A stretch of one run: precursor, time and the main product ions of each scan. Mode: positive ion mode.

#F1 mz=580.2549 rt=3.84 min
115.057 (8)
133.066 (7)
161.060 (21)
163.088 (6)
185.107 (11)
189.055 (97)
190.059 (9)
191.065 (7)
258.127 (28)
275.152 (34)
345.176 (8)
363.184 (7)
463.197 (100)
464.197 (21)
464.262 (6)
551.218 (21)
552.231 (18)
580.260 (32)

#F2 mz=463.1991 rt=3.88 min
143.051 (14)
147.043 (21)
161.062 (16)
174.062 (11)
189.054 (100)
190.053 (14)
236.080 (8)
258.126 (16)
275.149 (65)
276.151 (22)
299.129 (10)
341.094 (8)
353.392 (10)
381.135 (9)
435.047 (9)
441.825 (11)
461.286 (11)
463.199 (56)

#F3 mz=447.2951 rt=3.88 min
86.097 (9)
117.995 (7)
148.903 (8)
201.998 (10)
202.934 (8)
207.142 (9)
214.013 (7)
250.861 (8)
291.948 (7)
313.042 (10)
319.013 (10)
369.796 (9)
370.988 (11)
390.941 (9)
393.104 (7)
394.951 (7)
415.211 (8)
447.289 (100)

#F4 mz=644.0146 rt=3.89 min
189.054 (4)
268.970 (4)
299.059 (4)
333.130 (4)
373.992 (3)
411.334 (5)
452.294 (4)
501.708 (4)
554.285 (4)
562.962 (4)
576.279 (4)
592.685 (5)
595.846 (4)
602.021 (7)
622.353 (4)
641.009 (18)
641.501 (7)
644.008 (100)

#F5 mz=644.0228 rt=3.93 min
139.013 (26)
180.928 (39)
207.123 (29)
276.158 (35)
430.507 (37)
483.251 (31)
519.944 (24)
534.067 (32)
543.262 (31)
564.161 (27)
589.952 (26)
592.344 (34)
602.023 (53)
622.027 (37)
622.747 (34)
641.002 (100)
642.128 (24)
642.391 (34)

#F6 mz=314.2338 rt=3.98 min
84.081 (5)
85.027 (41)
123.013 (5)
134.923 (6)
149.060 (25)
183.120 (6)
187.069 (5)
189.055 (5)
200.025 (8)
254.914 (7)
255.123 (5)
263.126 (10)
272.131 (5)
284.918 (8)
289.943 (7)
303.187 (6)
312.236 (7)
314.235 (100)

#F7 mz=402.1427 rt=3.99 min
74.931 (7)
149.988 (6)
177.979 (7)
186.140 (6)
204.971 (7)
210.917 (10)
259.129 (6)
270.097 (7)
295.978 (13)
335.955 (9)
342.261 (7)
353.082 (10)
367.010 (10)
369.240 (9)
389.013 (6)
400.266 (6)
400.317 (6)
402.143 (100)

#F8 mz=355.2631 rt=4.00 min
81.070 (8)
145.046 (9)
145.101 (12)
159.117 (9)
172.095 (9)
175.110 (9)
190.050 (8)
213.157 (11)
225.167 (17)
225.919 (11)
259.183 (17)
260.058 (9)
267.162 (11)
273.892 (8)
275.149 (8)
303.170 (9)
304.188 (8)
355.267 (100)

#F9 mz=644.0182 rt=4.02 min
234.162 (7)
242.936 (9)
254.129 (9)
289.007 (9)
353.126 (8)
355.142 (8)
355.195 (8)
369.956 (8)
448.814 (8)
448.939 (8)
489.013 (15)
557.392 (9)
598.914 (9)
602.024 (14)
641.005 (32)
641.091 (8)
641.483 (8)
644.010 (100)

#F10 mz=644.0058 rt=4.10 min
97.061 (10)
126.130 (8)
136.077 (8)
138.058 (10)
140.070 (7)
147.109 (7)
172.939 (8)
214.047 (9)
335.135 (8)
349.045 (9)
351.201 (10)
356.788 (9)
399.863 (8)
433.154 (8)
540.138 (10)
576.976 (9)
641.539 (8)
644.012 (100)

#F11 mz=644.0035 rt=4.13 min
154.026 (4)
183.069 (4)
189.053 (9)
244.880 (4)
289.113 (4)
318.007 (4)
449.353 (5)
515.316 (5)
521.607 (4)
532.370 (5)
537.320 (4)
601.993 (4)
602.032 (5)
622.017 (5)
637.512 (5)
641.003 (19)
641.083 (4)
644.010 (100)

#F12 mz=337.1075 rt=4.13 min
88.021 (7)
153.125 (6)
172.061 (7)
175.154 (6)
190.955 (7)
239.088 (7)
250.969 (9)
256.907 (8)
274.912 (6)
296.148 (9)
298.205 (6)
313.179 (6)
317.269 (6)
320.166 (8)
329.172 (10)
335.192 (6)
335.291 (7)
337.104 (100)

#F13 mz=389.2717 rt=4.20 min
133.105 (16)
157.101 (15)
159.115 (10)
175.110 (10)
199.148 (13)
209.129 (12)
211.147 (10)
227.143 (16)
243.137 (11)
245.161 (12)
317.225 (11)
335.238 (44)
336.236 (11)
353.247 (100)
354.247 (24)
371.258 (46)
372.254 (15)
389.272 (52)

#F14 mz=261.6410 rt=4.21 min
129.063 (6)
142.082 (7)
159.005 (6)
159.118 (6)
164.081 (9)
176.081 (8)
182.098 (10)
191.101 (8)
205.106 (16)
211.149 (10)
214.109 (25)
222.098 (6)
223.118 (61)
232.123 (77)
240.097 (7)
241.127 (100)
250.136 (37)
259.143 (13)

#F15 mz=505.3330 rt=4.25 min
83.083 (5)
145.103 (4)
161.059 (5)
173.061 (4)
189.055 (8)
190.063 (5)
241.035 (5)
283.052 (5)
295.008 (6)
312.938 (6)
318.115 (7)
416.994 (5)
441.753 (5)
462.517 (5)
481.252 (6)
483.993 (7)
500.969 (5)
505.338 (100)

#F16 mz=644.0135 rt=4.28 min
189.055 (14)
190.063 (9)
216.987 (9)
238.144 (9)
258.124 (11)
275.155 (10)
288.918 (9)
302.982 (8)
311.829 (10)
316.941 (7)
337.090 (11)
463.173 (9)
487.579 (8)
553.152 (10)
558.642 (9)
602.018 (10)
641.005 (12)
644.010 (100)

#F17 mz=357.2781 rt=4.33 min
107.048 (7)
107.085 (18)
119.087 (7)
135.120 (13)
151.111 (8)
161.134 (7)
193.123 (8)
199.150 (8)
201.153 (14)
202.132 (7)
213.168 (9)
218.208 (9)
247.172 (14)
275.203 (8)
286.160 (7)
290.886 (7)
321.223 (8)
357.282 (100)

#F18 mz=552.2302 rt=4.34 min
175.145 (6)
201.166 (9)
269.104 (6)
395.229 (20)
413.174 (9)
413.237 (41)
414.241 (14)
431.245 (22)
432.251 (6)
493.193 (30)
494.212 (5)
495.200 (8)
511.202 (37)
512.213 (12)
529.215 (100)
530.214 (29)
531.225 (7)
552.233 (8)

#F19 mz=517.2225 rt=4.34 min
129.070 (8)
137.063 (9)
142.939 (100)
162.945 (9)
189.055 (10)
217.013 (10)
244.212 (11)
329.100 (8)
332.962 (12)
363.300 (9)
454.556 (10)
461.877 (9)
465.325 (9)
471.174 (9)
475.942 (9)
493.095 (10)
514.321 (9)
517.223 (71)

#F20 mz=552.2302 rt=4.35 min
201.162 (4)
349.069 (4)
395.224 (13)
413.234 (34)
414.245 (14)
415.248 (9)
431.247 (19)
493.197 (20)
494.199 (5)
495.188 (4)
511.205 (47)
512.214 (13)
529.214 (100)
530.228 (14)
531.219 (8)

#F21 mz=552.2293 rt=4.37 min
161.131 (5)
175.150 (5)
251.092 (7)
395.185 (6)
395.228 (29)
396.224 (9)
413.239 (68)
414.241 (20)
431.246 (24)
493.190 (35)
495.191 (5)
511.202 (45)
512.206 (19)
513.211 (6)
529.216 (100)
530.216 (23)
531.217 (9)
552.231 (7)

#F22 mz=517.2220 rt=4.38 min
84.079 (10)
106.073 (11)
123.035 (9)
142.938 (100)
143.937 (8)
175.149 (8)
185.056 (8)
192.879 (8)
301.101 (9)
315.126 (13)
343.024 (10)
344.243 (8)
353.172 (11)
375.957 (8)
393.194 (8)
449.119 (14)
505.601 (8)
517.229 (77)

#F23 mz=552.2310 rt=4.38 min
254.984 (4)
395.227 (14)
413.236 (29)
414.238 (10)
431.245 (15)
432.258 (5)
449.266 (5)
493.186 (22)
494.193 (5)
511.207 (26)
512.208 (6)
529.213 (100)
530.214 (22)
531.211 (9)
552.236 (8)

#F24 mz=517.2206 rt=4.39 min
104.052 (7)
142.857 (7)
142.939 (100)
173.956 (7)
209.009 (9)
215.178 (7)
249.122 (9)
254.983 (7)
270.947 (9)
344.115 (8)
379.193 (7)
396.262 (7)
399.337 (7)
464.651 (8)
491.181 (7)
493.250 (8)
500.194 (7)
517.217 (79)

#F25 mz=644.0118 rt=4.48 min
97.988 (9)
125.986 (9)
165.096 (9)
183.019 (11)
221.159 (9)
274.178 (10)
357.276 (9)
372.981 (10)
399.829 (10)
490.366 (9)
563.817 (9)
571.964 (9)
576.212 (10)
602.027 (13)
603.071 (12)
640.998 (29)
641.760 (9)
644.013 (100)

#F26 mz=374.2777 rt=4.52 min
145.101 (6)
159.117 (5)
199.148 (5)
213.163 (5)
227.179 (4)
239.180 (10)
245.154 (7)
254.203 (7)
273.186 (4)
337.252 (5)
355.264 (100)
356.267 (29)
374.278 (9)

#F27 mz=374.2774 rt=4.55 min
145.101 (6)
199.147 (4)
213.164 (7)
227.180 (5)
239.179 (8)
245.155 (4)
337.252 (5)
355.263 (100)
356.267 (30)
374.278 (9)

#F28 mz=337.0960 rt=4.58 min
95.083 (43)
136.077 (38)
153.092 (45)
167.040 (51)
186.026 (72)
195.020 (43)
245.078 (42)
265.077 (42)
267.188 (57)
272.107 (49)
283.082 (60)
294.889 (58)
303.070 (66)
303.131 (45)
313.202 (47)
317.140 (74)
331.223 (100)
332.217 (40)

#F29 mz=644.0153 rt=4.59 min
82.065 (10)
194.949 (9)
255.754 (10)
298.702 (8)
320.914 (10)
356.927 (10)
383.349 (12)
431.243 (10)
456.006 (9)
463.004 (9)
537.927 (9)
543.546 (13)
556.411 (11)
602.022 (12)
622.022 (19)
630.885 (9)
641.005 (27)
644.010 (100)

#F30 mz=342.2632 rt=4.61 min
84.869 (9)
85.029 (39)
121.097 (11)
163.137 (6)
181.147 (8)
192.069 (6)
231.064 (8)
240.231 (62)
241.234 (10)
243.101 (6)
262.119 (7)
273.106 (8)
281.026 (7)
283.198 (8)
300.198 (8)
315.051 (8)
323.074 (8)
342.266 (100)

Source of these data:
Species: Homo sapiens
Instrument: impact
Study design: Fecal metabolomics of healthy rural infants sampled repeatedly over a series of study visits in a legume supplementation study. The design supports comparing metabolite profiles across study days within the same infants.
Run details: material: feces; method: C18 reverse phase, ESI positive, Maxis Impact HD; extract: ethanol-water (9:1); time: day 0; clinical group: healthy
Study: Malawi Legume Study
